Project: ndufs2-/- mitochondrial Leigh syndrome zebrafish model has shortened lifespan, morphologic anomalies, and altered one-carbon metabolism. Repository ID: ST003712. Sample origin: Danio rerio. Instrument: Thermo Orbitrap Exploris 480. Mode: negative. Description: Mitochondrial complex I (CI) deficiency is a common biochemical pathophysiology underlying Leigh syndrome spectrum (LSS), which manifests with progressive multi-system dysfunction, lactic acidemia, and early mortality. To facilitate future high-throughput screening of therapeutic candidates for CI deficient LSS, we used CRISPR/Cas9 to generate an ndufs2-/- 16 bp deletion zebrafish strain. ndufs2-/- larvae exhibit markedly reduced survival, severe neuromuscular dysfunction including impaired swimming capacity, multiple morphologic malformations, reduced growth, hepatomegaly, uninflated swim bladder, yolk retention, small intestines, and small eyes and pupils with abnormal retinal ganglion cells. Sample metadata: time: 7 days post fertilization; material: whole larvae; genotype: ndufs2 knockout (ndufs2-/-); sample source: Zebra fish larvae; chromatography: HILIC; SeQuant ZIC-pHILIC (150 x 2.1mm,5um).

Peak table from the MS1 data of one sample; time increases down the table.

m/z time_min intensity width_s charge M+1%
262.954 10.03 2.8e5 6 - -
167.022 10.03 2.0e5 7 - -
96.960 10.06 1.9e6 4 - -
351.058 10.06 8.0e5 7 1 14
209.977 10.06 5.9e5 7 - -
198.955 10.06 2.9e5 7 - -
206.968 10.06 2.1e5 9 - -
270.940 10.08 2.0e6 6 - -
194.927 10.08 1.9e6 4 - -
287.954 10.08 1.2e6 7 1 15
366.928 10.08 6.7e5 6 - -
269.943 10.08 4.6e5 6 - -
348.917 10.08 4.6e5 6 - -
290.947 10.08 3.3e5 6 - -
186.965 10.08 2.8e5 6 - -
274.982 10.08 2.7e5 4 - -
189.022 10.08 2.5e5 7 - -
285.074 10.08 1.9e5 13 - -
228.922 10.08 1.8e5 6 - -
617.955 10.08 1.7e5 7 - -
132.995 10.08 1.7e5 7 - -
158.010 10.08 1.6e5 10 - -
256.237 10.10 2.0e6 10 - -
220.940 10.10 9.7e5 7 - -
401.052 10.10 6.2e5 6 - -
304.983 10.10 4.8e5 4 - -
303.084 10.10 4.5e5 14 1 17
252.915 10.10 4.5e5 6 - -
207.993 10.10 4.3e5 17 - -
208.938 10.10 2.2e5 6 - -
200.987 10.10 1.6e5 13 - -
91.030 10.10 1.3e5 12 - -
359.041 10.10 1.2e5 7 - -
232.884 10.13 1.5e6 4 - -
195.927 10.13 1.3e6 4 - -
336.860 10.13 1.1e6 6 - -
603.957 10.13 3.0e5 12 - -
285.272 10.13 2.5e5 20 - -
109.041 10.13 1.9e5 92 - -
641.913 10.13 1.5e5 16 - -
314.863 10.13 1.3e5 10 - -
625.927 10.15 7.1e5 12 1 14
352.833 10.15 5.2e5 12 - -
472.783 10.15 5.0e5 12 - -
709.114 10.15 5.0e5 10 1 24
118.942 10.15 4.3e5 13 - -
488.757 10.15 2.6e5 10 - -
198.928 10.15 2.1e5 9 - -
256.237 10.18 2.3e6 6 - -
117.020 10.18 1.1e6 6 - -
101.025 10.18 1.0e6 6 - -
97.960 10.18 8.2e5 10 - -
241.218 10.18 6.6e5 307 - -
218.906 10.18 5.4e5 12 - -
314.878 10.18 5.1e5 6 - -
456.809 10.18 3.5e5 12 - -
147.030 10.18 2.1e5 7 - -
234.880 10.18 2.0e5 10 - -
450.801 10.18 1.8e5 9 - -
592.733 10.18 1.8e5 12 - -
330.852 10.18 1.8e5 10 - -
492.880 10.18 1.7e5 7 - -
241.182 10.18 1.5e5 93 - -
338.855 10.18 1.4e5 12 - -
176.917 10.20 1.8e6 10 - -
194.931 10.20 9.0e5 7 - -
138.971 10.20 7.7e5 4 - -
254.895 10.20 4.9e5 10 - -
236.884 10.20 4.1e5 10 - -
178.913 10.20 2.4e5 10 - -
723.895 10.20 2.2e5 10 - -
234.882 10.20 1.3e5 12 - -
194.924 10.23 3.6e5 6 - -
196.886 10.23 3.6e5 12 - -
178.964 10.23 3.5e5 13 - -
194.932 10.23 3.2e5 7 - -
259.840 10.23 2.5e5 10 - -
198.920 10.23 2.0e5 10 - -
702.039 10.23 1.9e5 12 - -
254.904 10.23 1.3e5 14 - -
604.071 10.25 2.1e6 13 1 17
174.938 10.25 1.9e6 14 - -
180.982 10.25 1.1e6 12 - -
101.025 10.25 8.9e5 12 - -
372.964 10.25 3.1e5 10 - -
450.973 10.25 2.7e5 9 - -
178.951 10.25 1.5e5 13 - -
140.967 10.25 1.4e5 6 - -
608.707 10.25 1.3e5 9 - -
353.005 10.27 9.8e5 12 1 10
184.986 10.27 8.4e5 6 - -
254.014 10.27 2.1e5 7 - -
560.186 10.27 2.1e5 12 - -
122.025 10.27 1.8e5 40 - -
238.892 10.27 1.6e5 14 - -
724.021 10.27 1.4e5 9 - -
254.992 10.27 1.3e5 12 - -
175.999 10.27 1.3e5 10 - -
372.971 10.30 1.2e6 4 1 16
288.988 10.30 9.8e5 10 - -
216.920 10.30 2.5e5 10 - -
254.011 10.30 1.6e5 13 - -
380.991 10.30 1.2e5 10 - -
88.041 10.32 2.2e6 13 - -
173.010 10.32 9.2e5 4 - -
289.069 10.32 5.5e5 9 - -
134.048 10.32 5.1e5 27 - -
387.036 10.32 3.9e5 7 - -
271.058 10.32 2.7e5 10 - -
257.240 10.32 2.4e5 155 - -
527.972 10.32 2.3e5 49 - -
296.991 10.32 2.3e5 20 - -
213.187 10.32 1.8e5 26 - -
127.052 10.32 1.4e5 19 - -
200.946 10.32 1.2e5 20 - -
283.023 10.37 1.0e6 10 1 14
180.982 10.37 8.9e5 17 - -
450.949 10.37 3.8e5 13 - -
373.971 10.37 3.8e5 14 1 24
442.018 10.37 3.6e5 14 - -
85.030 10.37 3.6e5 11 - -
213.002 10.37 3.0e5 11 - -
391.033 10.37 3.0e5 11 - -
310.970 10.37 2.8e5 9 - -
618.886 10.37 1.2e5 17 - -
624.882 10.37 1.2e5 16 - -
173.010 10.39 1.7e6 7 - -
293.998 10.39 1.6e6 19 1 7
520.918 10.39 5.1e5 14 1 13
217.017 10.39 3.6e5 10 - -
282.475 10.39 2.9e5 6 - -
112.012 10.39 2.8e5 16 - -
624.892 10.39 2.0e5 17 - -
406.993 10.39 1.8e5 9 - -
580.931 10.39 1.7e5 11 - -
310.967 10.39 1.7e5 7 - -
403.556 10.39 1.6e5 9 - -
542.929 10.39 1.5e5 16 - -
494.448 10.39 1.5e5 11 - -
310.979 10.39 1.5e5 14 - -
640.868 10.39 1.4e5 14 - -
274.012 10.39 1.4e5 10 - -
405.029 10.39 1.4e5 9 - -
228.976 10.39 1.4e5 10 - -
127.004 10.39 1.3e5 33 - -
291.054 10.39 1.3e5 14 - -
117.020 10.42 1.3e6 14 - -
273.011 10.42 1.1e6 11 1 9
217.004 10.42 8.1e5 24 - -
169.000 10.42 8.0e5 10 1 17
504.932 10.42 6.9e5 10 - -
602.900 10.42 3.5e5 13 1 19
696.960 10.42 3.3e5 9 - -
252.463 10.42 3.0e5 11 2 38
213.150 10.42 1.9e5 82 - -
269.951 10.42 1.8e5 14 - -
483.960 10.42 1.7e5 11 - -
718.942 10.42 1.7e5 7 - -
526.914 10.42 1.7e5 13 - -
154.999 10.42 1.5e5 21 - -
602.922 10.42 1.4e5 16 - -
300.951 10.42 1.3e5 13 - -
281.973 10.44 1.9e6 10 1 7
201.026 10.44 1.6e6 20 1 15
359.003 10.44 1.3e6 7 1 12
273.465 10.44 1.2e6 10 - -
101.025 10.44 1.1e6 30 - -
87.009 10.44 9.5e5 26 - -
371.975 10.44 9.0e5 14 - -
264.943 10.44 8.6e5 9 - -
252.961 10.44 4.8e5 11 - -
184.011 10.44 4.5e5 23 1 13
147.030 10.44 4.3e5 21 - -
586.935 10.44 3.7e5 14 - -
282.972 10.44 2.3e5 16 - -
169.015 10.44 2.2e5 6 - -
174.993 10.44 1.9e5 16 - -
290.946 10.44 1.6e5 17 - -
505.461 10.44 1.5e5 10 2 63
270.253 10.44 1.4e5 90 - -
273.966 10.44 1.3e5 13 - -
392.904 10.44 1.3e5 16 - -
504.944 10.46 1.5e6 14 1 12
493.947 10.46 5.1e5 11 - -
266.901 10.46 4.4e5 10 - -
602.910 10.46 4.1e5 19 - -
240.978 10.46 2.5e5 11 - -
279.234 10.46 2.0e5 79 - -
334.959 10.46 2.0e5 7 - -
274.464 10.46 1.9e5 9 - -
214.969 10.46 1.6e5 9 - -
184.955 10.46 1.5e5 20 - -
252.464 10.46 1.4e5 7 - -
118.051 10.49 9.5e5 46 - -
526.926 10.49 1.9e5 10 - -
116.072 10.51 1.2e6 33 1 7
155.002 10.51 1.1e6 96 - -
191.023 10.51 7.0e5 20 - -
204.060 10.51 6.8e5 92 - -
191.024 10.51 4.9e5 16 - -
191.025 10.51 2.7e5 19 - -
542.900 10.51 1.7e5 19 - -
244.953 10.54 2.4e5 14 - -
246.063 10.54 1.3e5 11 - -
88.041 10.58 1.7e6 73 - -
117.020 10.58 9.1e5 30 - -
304.062 10.58 4.5e5 11 - -
525.942 10.58 1.8e5 17 - -
493.455 10.58 1.3e5 11 - -
372.041 10.58 1.3e5 13 - -
281.481 10.61 2.0e6 13 1 7
165.020 10.61 1.8e6 29 - -
744.086 10.61 6.8e5 14 1 24
371.539 10.61 5.9e5 16 - -
251.470 10.61 3.9e5 11 - -
282.480 10.61 3.9e5 11 - -
281.983 10.61 2.9e5 9 2 47
563.969 10.63 1.3e6 13 1 16
535.086 10.63 1.2e6 17 2 32
402.012 10.63 7.3e5 13 1 13
154.966 10.63 4.4e5 13 - -
385.018 10.63 4.1e5 11 - -
272.973 10.63 3.9e5 10 - -
519.934 10.63 3.1e5 13 - -
291.084 10.63 2.3e5 9 - -
281.981 10.63 1.8e5 13 - -
601.925 10.63 1.7e5 14 - -
503.948 10.63 1.5e5 13 - -
400.991 10.63 1.4e5 10 - -
503.960 10.66 7.6e5 14 1 8
585.951 10.66 1.7e5 14 - -
546.076 10.66 1.3e5 9 - -
541.916 10.68 1.4e5 17 - -
277.014 10.70 1.4e5 14 - -
404.132 10.70 1.3e5 11 - -
386.034 10.73 3.9e5 11 - -
219.052 10.73 3.5e5 11 - -
85.030 10.75 1.4e6 10 1 4
205.036 10.75 1.2e6 10 1 10
189.041 10.75 9.1e5 6 - -
246.992 10.75 2.7e5 14 - -
262.058 10.77 5.5e5 11 - -
178.973 10.77 3.2e5 34 - -
292.014 10.77 2.5e5 11 - -
244.047 10.80 2.4e5 13 - -
165.020 10.85 2.2e6 14 - -
272.884 10.85 1.1e6 10 - -
338.989 10.87 1.0e6 16 1 8
360.971 10.87 1.2e5 16 - -
217.036 10.89 8.8e5 10 1 6
157.015 10.89 7.9e5 10 - -
208.935 10.89 4.7e5 16 - -
232.925 10.89 2.0e5 19 - -
210.932 10.92 1.9e5 16 - -
122.025 10.92 1.5e5 23 - -
130.088 10.94 1.2e6 6 - -
240.871 10.94 4.6e5 14 - -
237.872 10.94 3.1e5 12 - -
234.873 10.94 2.9e5 10 - -
239.872 10.94 2.3e5 10 - -
242.873 10.94 2.2e5 10 - -
162.894 10.94 1.9e5 13 - -
236.871 10.94 1.9e5 12 - -
159.894 10.94 1.4e5 13 - -
156.895 10.94 1.2e5 12 - -
271.473 10.97 9.0e5 4 - -
238.871 10.97 3.0e5 12 - -
143.035 10.97 1.9e5 80 - -
422.088 10.97 1.4e5 12 - -
160.893 10.97 1.3e5 20 - -
603.975 10.99 1.7e6 6 - -
235.004 10.99 2.9e5 9 - -
161.046 11.02 5.9e5 14 - -
209.010 11.02 4.1e5 10 - -
201.136 11.02 2.4e5 19 - -
369.000 11.02 1.4e5 14 - -
271.974 11.04 2.1e5 14 - -
301.484 11.06 2.0e6 14 1 5
442.018 11.06 2.0e6 14 1 10
543.967 11.06 1.7e6 16 1 12
121.030 11.06 4.0e5 9 - -
663.913 11.06 3.5e5 16 - -
581.922 11.06 3.0e5 17 - -
544.956 11.06 2.4e5 17 1 28
292.976 11.06 1.8e5 11 - -
274.873 11.06 1.7e5 13 - -
251.024 11.09 2.1e6 10 1 10
116.072 11.09 1.0e6 62 - -
559.941 11.09 6.9e5 17 1 11
532.969 11.09 6.5e5 11 2 51
372.971 11.09 5.8e5 14 - -
291.084 11.09 5.5e5 13 - -
565.936 11.09 4.4e5 14 - -
272.472 11.09 4.1e5 13 - -
565.948 11.09 4.0e5 12 - -
149.010 11.09 4.0e5 67 - -
625.957 11.09 3.6e5 16 1 25
522.982 11.09 3.5e5 11 - -
293.998 11.09 2.9e5 19 - -
301.985 11.09 2.6e5 13 2 42
271.975 11.09 2.1e5 13 - -
161.010 11.09 2.1e5 7 - -
261.073 11.09 1.9e5 32 - -
371.975 11.09 1.5e5 16 - -
216.854 11.09 1.2e5 19 - -
117.020 11.11 1.4e6 44 - -
130.088 11.11 1.3e6 87 - -
345.058 11.11 5.9e5 13 1 14
641.931 11.11 4.4e5 16 1 23
302.483 11.11 3.5e5 11 - -
196.895 11.11 3.4e5 16 - -
187.025 11.11 3.0e5 13 - -
647.940 11.11 2.0e5 16 - -
463.988 11.11 1.9e5 16 - -
581.910 11.11 1.8e5 13 - -
562.939 11.11 1.7e5 10 - -
554.951 11.11 1.7e5 11 - -
559.932 11.11 1.4e5 14 - -
551.948 11.11 1.3e5 11 - -
210.008 11.11 1.3e5 17 - -
543.960 11.13 2.3e5 13 2 52
343.995 11.13 2.0e5 33 - -
581.952 11.13 1.4e5 11 - -
281.249 11.16 8.1e5 40 - -
174.947 11.16 2.5e5 63 - -
230.530 11.16 2.3e5 10 - -
204.034 11.16 1.6e5 10 - -
248.024 11.18 2.9e5 14 - -
462.068 11.21 2.7e5 13 1 16
277.003 11.28 3.6e5 14 - -
497.067 11.28 2.4e5 11 - -
122.025 11.28 1.5e5 27 - -
191.023 11.30 1.5e5 24 - -
601.011 11.35 8.2e5 13 1 16
133.015 11.35 7.7e5 72 1 6
289.011 11.35 4.9e5 10 - -
402.996 11.35 3.7e5 13 - -
616.984 11.35 3.3e5 13 1 18
638.966 11.35 3.2e5 11 1 22
622.993 11.35 3.1e5 13 1 18
432.972 11.35 2.0e5 13 - -
256.237 11.40 1.7e6 9 - -
237.008 11.42 1.4e6 9 1 7
294.030 11.42 4.0e5 11 - -
338.989 11.44 1.1e6 14 1 8
134.048 11.44 3.7e5 79 - -
360.972 11.44 1.4e5 13 - -
283.268 11.47 1.3e5 7 - -
273.884 11.56 8.3e5 37 - -
192.912 11.56 6.7e5 34 - -
350.861 11.56 6.7e5 34 - -
274.881 11.56 2.2e5 36 - -
101.025 11.59 1.0e6 54 - -
122.025 11.59 1.5e5 22 - -
118.927 11.64 1.3e5 29 - -
195.906 11.66 2.2e6 59 - -
134.895 11.66 7.3e5 63 - -
192.912 11.66 6.8e5 7 - -
136.892 11.66 2.7e5 57 - -
158.994 11.66 2.3e5 10 - -
117.929 11.68 3.5e5 78 - -
131.083 11.68 3.0e5 14 - -
213.086 11.71 2.2e5 16 - -
281.249 11.78 7.7e5 9 - -
351.861 11.78 1.5e5 33 - -
192.912 11.83 7.7e5 7 - -
270.890 11.83 2.6e5 37 - -
227.032 11.83 1.5e5 11 - -
126.905 11.83 1.2e5 33 - -
250.999 11.85 5.2e5 6 - -
174.955 11.85 1.4e5 37 - -
179.015 11.88 1.0e6 82 1 7
114.934 11.88 2.1e5 75 - -
192.912 11.90 6.6e5 24 - -
141.017 11.92 1.9e6 42 - -
88.041 11.92 1.3e6 14 - -
250.999 11.92 9.0e5 9 1 8
114.056 11.92 4.7e5 158 - -
196.905 11.92 3.9e5 30 - -
256.237 11.95 1.8e6 20 - -
196.903 11.95 4.8e5 11 - -
196.911 11.95 2.3e5 66 - -
209.010 11.97 5.4e5 11 - -
116.973 11.97 1.6e5 57 - -
181.010 11.97 1.3e5 76 - -
262.956 11.99 1.8e5 47 - -
117.020 12.04 7.5e5 17 - -
323.147 12.04 3.3e5 17 1 14
232.925 12.07 4.5e5 42 - -
154.948 12.07 4.2e5 53 - -
232.980 12.07 2.3e5 50 - -
174.955 12.07 1.5e5 10 - -
226.997 12.07 1.4e5 62 - -
172.958 12.09 2.2e6 52 - -
208.935 12.09 7.0e5 59 - -
210.932 12.09 2.8e5 60 - -
166.055 12.09 2.3e5 122 - -
235.954 12.09 2.0e5 29 - -
122.025 12.09 1.6e5 17 - -
173.958 12.11 2.3e5 55 - -
